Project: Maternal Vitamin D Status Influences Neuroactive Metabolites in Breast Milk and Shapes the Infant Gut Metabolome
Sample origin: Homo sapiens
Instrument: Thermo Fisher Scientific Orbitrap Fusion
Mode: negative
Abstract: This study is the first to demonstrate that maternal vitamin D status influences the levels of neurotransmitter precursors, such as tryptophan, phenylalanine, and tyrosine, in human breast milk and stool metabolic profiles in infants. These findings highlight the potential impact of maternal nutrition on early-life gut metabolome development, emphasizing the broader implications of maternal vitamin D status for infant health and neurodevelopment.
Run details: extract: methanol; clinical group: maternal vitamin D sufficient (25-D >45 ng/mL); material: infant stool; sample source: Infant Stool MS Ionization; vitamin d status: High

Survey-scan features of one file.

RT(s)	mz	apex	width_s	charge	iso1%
98	500.9197	5.7e4	6	-	-
98	200.9529	4.6e4	8	-	-
98	344.8888	3.0e4	7	-	-
98	503.8670	5.0e4	6	1	46
98	502.9175	3.4e4	5	1	37
98	131.9844	3.3e4	13	1	11
98	501.9209	3.3e4	6	-	-
98	519.8445	2.2e4	6	1	36
98	304.9137	2.0e4	6	-	-
99	402.9165	1.2e5	6	1	26
99	230.9089	9.2e4	10	1	20
99	156.9629	9.2e4	5	1	15
99	516.8973	4.5e4	5	1	42
99	102.9886	3.2e4	13	-	-
99	128.9679	2.2e4	10	-	-
99	290.9480	1.2e5	10	1	12
100	117.9286	5.2e4	2	-	-
100	276.9539	2.7e4	7	-	-
100	270.9434	2.7e4	7	1	27
100	306.9255	2.4e4	9	-	-
100	156.9629	1.1e5	5	1	12
100	373.0586	4.1e4	6	1	22
100	275.9572	3.4e4	7	1	24
100	114.9886	2.0e4	11	-	-
101	146.9611	3.9e4	12	-	-
101	454.9267	5.4e4	4	1	42
101	470.9041	3.4e4	4	1	35
101	457.8739	2.8e4	6	1	33
102	259.0787	1.2e5	7	1	10
102	356.9236	6.8e4	5	1	15
102	343.8931	5.8e4	5	1	12
102	441.0463	2.6e4	5	1	30
102	222.0371	5.9e4	9	1	10
102	522.9143	3.1e4	4	-	-
102	268.0427	2.4e4	9	-	-
102	372.8960	2.3e4	5	-	-
102	298.8962	2.2e4	6	-	-
102	538.8910	2.1e4	4	1	37
102	590.9013	2.0e4	4	1	47
104	227.9668	7.5e4	9	1	20
104	424.9090	4.1e4	6	1	23
104	440.8839	2.6e4	6	-	-
104	320.8779	2.0e4	6	-	-
104	327.0657	7.6e4	8	1	11
104	476.9212	6.6e4	6	1	29
104	544.9088	3.8e4	6	1	39
104	303.9133	3.0e4	10	-	-
104	290.0246	3.0e4	9	-	-
104	242.9399	2.5e4	10	-	-
105	242.9435	1.0e5	9	-	-
105	296.9508	6.5e4	9	-	-
105	395.0532	6.1e4	8	-	-
105	310.9309	4.9e4	7	-	-
105	463.0408	4.0e4	9	-	-
105	336.0297	3.3e4	9	-	-
105	492.8966	3.3e4	7	1	28
105	358.0116	2.8e4	10	1	31
105	224.9504	2.6e4	9	-	-
105	612.8956	2.3e4	7	1	43
105	560.8832	2.7e4	5	1	33
106	371.9006	6.7e4	17	1	8
106	295.9542	4.8e4	9	1	23
106	628.8704	2.5e4	7	-	-
107	531.0285	2.3e4	8	1	25
107	634.8901	3.2e4	8	-	-
108	514.8901	7.3e4	9	1	19
108	582.8770	6.4e4	9	1	19
108	439.8882	3.4e4	17	-	-
108	326.9031	3.1e4	19	-	-
108	472.0042	2.2e4	10	-	-
108	446.9025	8.9e4	11	1	17
108	498.9157	8.7e4	9	1	17
108	394.8903	5.6e4	14	-	-
108	566.9026	5.4e4	9	1	23
108	310.9272	4.9e4	11	-	-
108	462.8777	3.9e4	13	-	-
108	530.8650	3.7e4	9	1	13
108	507.8759	2.3e4	16	-	-
109	598.8516	3.3e4	10	1	20
111	213.0857	1.1e5	16	-	-
111	281.0731	7.6e4	16	-	-
111	485.0354	5.6e4	12	-	-
111	501.0094	5.3e4	12	-	-
111	500.8447	3.3e4	10	-	-
111	330.9059	3.0e4	13	-	-
111	432.8570	2.0e4	9	-	-
111	246.9449	7.4e4	14	-	-
111	568.9963	3.6e4	12	-	-
111	645.9478	2.5e4	10	1	19
111	621.0098	2.0e4	11	-	-
112	349.0601	1.1e5	14	-	-
112	417.0477	9.1e4	13	1	11
112	365.0341	4.7e4	14	-	-
112	577.9604	3.3e4	12	-	-
112	588.8972	9.1e4	10	-	-
112	128.9595	7.4e4	9	-	-
112	493.9993	5.6e4	12	1	16
112	433.0217	5.3e4	13	-	-
112	568.8315	3.2e4	10	-	-
113	604.8712	1.3e5	10	-	-
113	416.8830	1.2e5	11	1	7
113	552.8583	1.1e5	11	1	8
113	348.8954	9.3e4	12	-	-
113	620.8451	9.2e4	10	1	12
113	314.9322	6.3e4	13	-	-
113	395.9801	4.0e4	12	1	10
113	262.9188	3.7e4	14	-	-
113	327.9927	3.5e4	13	1	15
113	553.0230	3.5e4	12	-	-
113	636.8191	3.4e4	9	-	-
113	636.9838	2.6e4	10	-	-
113	334.9196	2.6e4	12	-	-
113	629.9738	2.2e4	10	-	-
113	306.0109	2.1e4	13	-	-
114	280.9083	3.3e4	13	-	-
114	358.0241	1.3e5	13	-	-
114	244.0316	5.4e4	15	-	-
114	441.9857	4.4e4	12	-	-
114	380.0061	4.0e4	13	-	-
114	196.9470	3.3e4	13	-	-
115	561.9863	3.6e4	12	-	-
116	426.0117	8.4e4	13	-	-
116	509.9733	4.4e4	11	1	12
116	331.1133	2.3e4	15	-	-
116	486.8688	2.2e4	11	-	-
116	334.9247	2.2e4	15	-	-
116	463.9676	2.2e4	13	-	-
116	176.0441	2.2e4	15	-	-
116	128.9595	7.0e4	6	-	-
116	312.0189	6.5e4	13	1	11
116	373.9981	4.5e4	14	1	10
116	333.9250	2.4e4	13	-	-
116	238.0236	2.3e4	13	-	-
116	266.0396	2.3e4	17	-	-
116	318.9520	2.1e4	12	-	-
117	156.9755	7.1e4	18	-	-
117	395.0083	2.1e4	7	-	-
118	447.0220	2.5e4	7	-	-
118	194.1034	3.8e4	11	-	-
118	184.9159	2.5e4	21	-	-
119	311.0472	7.1e4	7	1	14
119	379.0344	4.9e4	7	-	-
119	312.9424	8.0e4	10	1	7
119	424.9196	3.3e4	9	-	-
120	363.0393	6.2e4	6	1	11
120	431.0270	3.6e4	5	-	-
120	375.9846	2.3e4	4	-	-
120	447.0010	2.3e4	6	-	-
120	307.9974	3.5e4	5	-	-
120	379.0134	2.5e4	6	-	-
121	295.0522	1.1e5	7	-	-
121	110.9699	4.0e4	23	-	-
121	240.0102	2.6e4	6	-	-
121	176.0758	2.5e4	10	-	-
121	336.1287	2.2e4	5	-	-
121	243.0389	2.1e4	6	-	-
121	173.0931	4.4e4	7	-	-
121	371.9896	3.9e4	4	-	-
121	283.1047	3.7e4	11	-	-
121	189.0881	2.5e4	10	-	-
121	387.9638	2.4e4	4	-	-
121	322.0129	2.1e4	4	-	-
122	145.0618	1.4e5	3	1	5
122	172.0227	1.3e5	6	1	5
122	304.0024	9.2e4	4	1	9
122	319.9763	3.9e4	4	-	-
122	320.1460	3.3e4	7	1	21
122	254.0259	2.4e4	4	-	-
122	233.9707	2.0e4	7	-	-
122	104.0352	8.1e4	4	-	-
122	251.9892	7.6e4	4	1	5
122	213.0493	4.0e4	6	-	-
123	350.0941	4.7e4	4	1	15
123	242.0759	4.0e4	6	-	-
123	345.0788	2.8e4	4	-	-
123	323.0970	5.4e4	5	1	12
123	286.1021	3.4e4	4	-	-
123	300.1175	2.9e4	4	-	-
123	245.0755	2.6e4	4	-	-
123	280.0051	2.5e4	5	-	-
124	375.0185	2.9e4	4	-	-
124	178.0721	2.5e4	11	-	-
124	328.1123	1.4e5	5	1	12
124	273.0706	9.6e4	6	1	9
124	344.1071	8.9e4	5	1	11
124	359.0444	7.7e4	4	1	13
124	244.0939	4.6e4	13	-	-
124	309.0679	4.0e4	5	-	-
124	146.0415	3.2e4	5	-	-
125	287.0861	1.3e5	6	1	9
125	353.0365	7.1e4	5	1	14
125	239.0166	4.1e4	12	-	-
125	285.9636	3.9e4	7	1	12
125	314.0969	3.7e4	6	-	-
125	506.0981	3.3e4	4	1	18
125	258.0232	1.3e5	7	1	6
125	146.0421	5.7e4	4	-	-
125	274.1410	2.6e4	15	-	-
125	500.0901	2.5e4	5	1	18
126	301.0652	9.6e4	8	1	13
126	484.1161	7.3e4	5	1	16
126	515.0457	3.1e4	7	1	24
126	438.2093	2.5e4	7	-	-
126	396.1985	2.4e4	7	-	-
126	334.1253	2.3e4	12	1	21
126	293.0425	1.2e5	7	1	8
126	343.1231	6.0e4	8	1	12
126	217.0830	2.1e4	8	-	-
127	117.9286	4.5e4	4	-	-
127	113.0243	3.4e4	4	-	-
128	318.1304	2.1e4	14	-	-
128	347.0179	8.0e4	19	1	12
128	119.0349	4.3e4	4	-	-
129	245.9710	5.8e4	23	-	-
129	307.1146	3.9e4	14	1	16
129	101.0243	3.2e4	4	-	-
129	284.0987	4.5e4	17	-	-
129	152.0828	2.0e4	11	-	-
130	131.0825	1.3e5	2	-	-
130	321.1413	8.6e4	12	-	-
130	493.0637	5.2e4	17	-	-
130	126.0031	3.0e4	14	-	-
131	119.0349	7.3e4	3	-	-
131	113.0243	6.1e4	4	-	-
131	262.1046	4.5e4	16	-	-
131	271.0607	3.7e4	12	-	-
131	183.9707	3.5e4	16	-	-
131	391.1468	2.7e4	11	-	-
132	143.0351	1.1e5	8	-	-
133	349.0183	2.6e4	20	-	-
133	129.0193	2.6e4	20	-	-
133	236.0412	2.5e4	13	-	-
134	131.0826	1.1e5	5	-	-
134	146.5421	3.2e4	11	-	-
134	145.5521	3.1e4	8	-	-
134	409.1574	4.7e4	13	1	18
135	146.0491	1.1e5	8	-	-
135	354.1515	4.9e4	14	1	17
135	147.0425	3.4e4	22	-	-
135	101.0243	8.5e4	7	-	-
135	164.0387	2.4e4	17	-	-
136	143.0351	1.3e5	15	-	-
136	215.0328	4.5e4	17	-	-
136	146.0505	3.8e4	12	-	-
136	133.0335	3.1e4	18	-	-
136	113.0243	1.0e5	17	-	-
136	146.0424	7.7e4	2	-	-
136	356.1195	4.4e4	13	1	16
136	146.0515	2.7e4	10	-	-
137	131.0825	9.6e4	2	-	-
137	327.1124	7.7e4	13	-	-
137	146.0493	9.6e4	10	-	-
137	304.0707	4.1e4	13	-	-
137	181.0717	3.2e4	28	-	-
138	488.1621	9.0e4	12	1	20
138	269.0515	6.0e4	14	-	-
138	289.9605	2.0e4	22	-	-
138	325.1250	3.1e4	20	-	-
138	221.0303	2.1e4	12	-	-
140	180.0594	9.4e4	20	-	-
140	146.0424	6.9e4	5	-	-
140	416.1408	2.1e4	15	-	-
141	309.1020	2.3e4	22	-	-
142	353.1198	8.3e4	10	-	-
142	387.1142	7.1e4	17	-	-
142	345.0969	6.8e4	10	-	-
142	131.0349	5.9e4	38	-	-
142	395.1781	3.0e4	10	-	-
143	386.1302	4.5e4	14	1	17
143	305.0989	2.4e4	11	-	-
144	256.0594	9.3e4	16	1	10
144	339.1405	9.0e4	12	1	15
144	338.0183	7.1e4	10	1	7
144	278.0881	6.5e4	12	-	-
144	379.0205	5.8e4	15	1	14
144	254.0784	5.2e4	6	1	12
144	264.0726	4.7e4	12	1	11
144	420.0472	2.9e4	7	-	-
144	414.1252	2.4e4	8	-	-
145	117.9286	5.7e4	17	-	-
145	236.0677	2.4e4	7	-	-
145	412.0308	2.0e4	11	-	-
145	101.0243	1.3e5	14	1	4
145	590.1935	5.4e4	21	1	28
145	472.1308	4.7e4	9	-	-
145	400.1458	4.5e4	10	1	18
145	382.1353	3.3e4	16	-	-
145	142.0510	3.1e4	23	-	-
145	549.1675	2.9e4	21	-	-
145	311.0813	2.8e4	11	-	-
145	160.0615	2.8e4	22	-	-
146	201.0882	3.4e4	16	1	14
146	234.0619	2.1e4	8	-	-
147	129.0557	6.3e4	19	-	-
147	577.1618	1.3e5	5	1	23
147	472.1672	5.1e4	12	-	-
148	299.0982	5.1e4	11	1	13
148	207.0510	2.5e4	9	-	-
148	370.1352	3.4e4	17	-	-
149	149.0455	1.4e5	19	-	-
150	533.1944	2.5e4	8	-	-
150	458.1516	2.0e4	7	-	-
150	105.0193	8.7e4	6	-	-
150	429.1443	7.6e4	15	1	20
150	145.0507	6.4e4	4	-	-
150	612.1812	2.0e4	13	-	-
151	296.0986	1.3e5	7	1	11
151	255.0723	6.4e4	7	-	-
151	531.1572	4.4e4	9	-	-
151	593.1931	3.9e4	17	-	-
151	347.1650	2.8e4	11	-	-
151	606.2248	2.6e4	12	-	-
152	212.0677	2.6e4	10	-	-
152	269.0879	2.3e4	16	-	-
152	239.0773	2.2e4	7	-	-
152	145.0506	7.1e4	2	-	-
152	117.0192	4.9e4	43	-	-
152	633.2245	4.3e4	8	-	-
152	171.0524	3.2e4	8	-	-
152	631.2201	2.5e4	11	1	32
152	127.0400	2.2e4	25	-	-
152	133.2933	2.2e4	9	-	-
153	523.1440	9.3e4	9	1	22
153	129.0557	6.6e4	9	-	-
153	620.2041	5.8e4	12	1	27
153	173.0931	4.6e4	18	-	-
153	311.1177	4.3e4	21	1	15
153	262.0020	2.8e4	29	-	-
153	296.1349	2.0e4	8	-	-
153	649.2194	2.0e4	8	-	-
153	604.2456	4.6e4	6	1	20
153	337.1615	4.5e4	8	1	13
154	601.1595	1.1e5	11	1	24
154	204.0877	4.0e4	23	-	-
154	574.1984	3.9e4	12	1	24
154	432.1743	3.6e4	7	1	24
154	586.0834	2.6e4	12	1	38
154	579.2274	2.3e4	9	-	-
155	215.1037	9.0e4	11	1	11
155	206.1034	5.9e4	18	1	10
155	185.0931	4.4e4	8	-	-
155	243.0987	3.7e4	12	-	-
155	332.0674	3.5e4	8	-	-
155	378.0728	2.8e4	8	-	-
156	243.0623	5.6e4	16	-	-
156	617.1333	2.1e4	11	1	15
156	250.0933	4.5e4	27	-	-
156	349.0462	2.3e4	14	-	-
158	315.0809	2.5e4	11	-	-
158	132.0302	1.1e5	6	-	-
158	637.2201	2.5e4	15	-	-
159	175.0612	3.6e4	25	-	-
159	290.0704	2.9e4	23	-	-
159	323.9782	2.6e4	22	-	-
159	188.0928	3.3e4	20	-	-
159	135.0299	3.0e4	12	-	-
160	114.9340	5.1e4	14	-	-
160	346.0101	3.2e4	14	1	11
160	118.9268	3.1e4	58	-	-
160	161.0456	5.4e4	14	-	-
160	369.1334	3.4e4	10	-	-
160	168.0278	3.0e4	17	-	-
160	312.1122	2.0e4	12	-	-
161	277.9730	3.4e4	24	-	-
161	328.1069	3.3e4	12	-	-
161	363.0254	2.7e4	14	-	-
161	365.0047	2.6e4	14	-	-
161	189.0629	3.2e4	12	-	-
162	105.0192	1.1e5	7	-	-
162	112.9855	7.8e4	23	-	-
162	414.1251	2.5e4	9	1	19
162	292.9606	2.3e4	9	-	-
163	148.0437	5.5e4	17	-	-
163	117.9286	1.2e5	54	-	-
163	261.0229	3.3e4	9	-	-
163	175.0248	2.6e4	22	-	-
163	291.9523	2.0e4	9	-	-
164	115.9207	3.0e4	29	-	-
164	216.0877	2.8e4	21	-	-
164	216.0312	2.6e4	18	-	-
164	247.0936	6.3e4	14	-	-
164	236.0776	3.6e4	14	-	-
164	176.0564	2.7e4	15	-	-
165	192.0336	2.0e4	17	-	-
166	229.0830	6.1e4	22	-	-
166	260.9942	3.7e4	28	-	-
166	217.0830	3.7e4	16	-	-
167	307.9835	2.9e4	22	-	-
168	191.0561	2.9e4	15	-	-
168	172.0615	2.1e4	9	-	-
169	261.9782	6.8e4	22	1	8
169	114.9340	5.1e4	26	-	-
169	154.0622	3.2e4	32	-	-
169	131.0462	2.0e4	21	-	-
169	292.9662	2.4e4	22	-	-
170	207.9312	5.9e4	11	-	-
172	267.0723	1.2e5	9	1	11
172	261.8510	2.6e4	28	1	15
172	203.9364	2.6e4	29	-	-
172	237.0616	2.2e4	15	-	-
